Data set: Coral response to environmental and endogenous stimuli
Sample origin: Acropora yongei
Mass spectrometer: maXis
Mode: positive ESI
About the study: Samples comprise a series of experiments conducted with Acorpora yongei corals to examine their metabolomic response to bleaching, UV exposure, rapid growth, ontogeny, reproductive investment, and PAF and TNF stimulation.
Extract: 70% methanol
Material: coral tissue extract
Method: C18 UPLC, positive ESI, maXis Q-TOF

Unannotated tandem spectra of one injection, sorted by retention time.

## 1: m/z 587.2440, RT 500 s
270.967:59 468.195:66 483.218:79 484.225:56 485.218:94 527.207:71 528.208:68 543.237:100 544.236:68 584.909:57

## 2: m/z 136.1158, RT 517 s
93.069:10 104.050:20 105.053:8 106.066:19 107.073:13 120.081:72 121.089:100 122.063:11 122.084:11 134.097:27

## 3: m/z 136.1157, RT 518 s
89.041:10 93.075:11 102.044:11 106.066:30 118.063:10 119.071:13 120.079:42 121.089:100 122.088:20 134.094:11

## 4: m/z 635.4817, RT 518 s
123.118:21 163.155:26 213.162:20 226.950:100 259.212:21 267.206:21 275.222:21 279.120:21 333.229:59 635.481:23

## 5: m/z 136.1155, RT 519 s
57.083:10 91.057:9 93.071:11 106.067:28 107.071:9 118.070:12 120.082:40 121.088:100 134.099:20 136.112:49

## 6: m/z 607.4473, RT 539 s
107.087:21 171.127:20 200.952:100 209.140:20 211.111:22 249.161:30 257.195:20 303.211:21 336.934:29 507.341:21

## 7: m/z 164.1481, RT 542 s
105.070:18 120.081:48 134.097:80 135.106:100 136.109:20 146.096:21 147.109:15 148.112:17 149.118:25 164.149:19

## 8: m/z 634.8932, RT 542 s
158.962:21 181.053:13 226.953:100 227.951:14 323.154:15 362.922:13 534.907:17 535.372:13 633.149:62 633.350:14

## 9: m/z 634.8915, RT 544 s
133.090:14 226.951:100 265.111:11 280.903:12 305.178:13 308.910:13 362.924:20 430.908:27 632.382:15 633.152:44

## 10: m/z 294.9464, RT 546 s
90.977:19 153.050:17 158.966:100 174.121:15 215.871:14 223.151:14 226.952:19 247.167:16 277.138:21 293.215:13

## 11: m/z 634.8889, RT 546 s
123.946:12 158.972:12 226.954:100 265.966:13 312.964:12 430.933:14 517.364:13 568.318:13 570.179:16 617.474:14

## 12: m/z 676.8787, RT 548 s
129.991:33 200.953:100 227.972:17 239.081:16 315.095:16 336.931:21 371.217:15 404.933:17 607.417:17 641.827:16
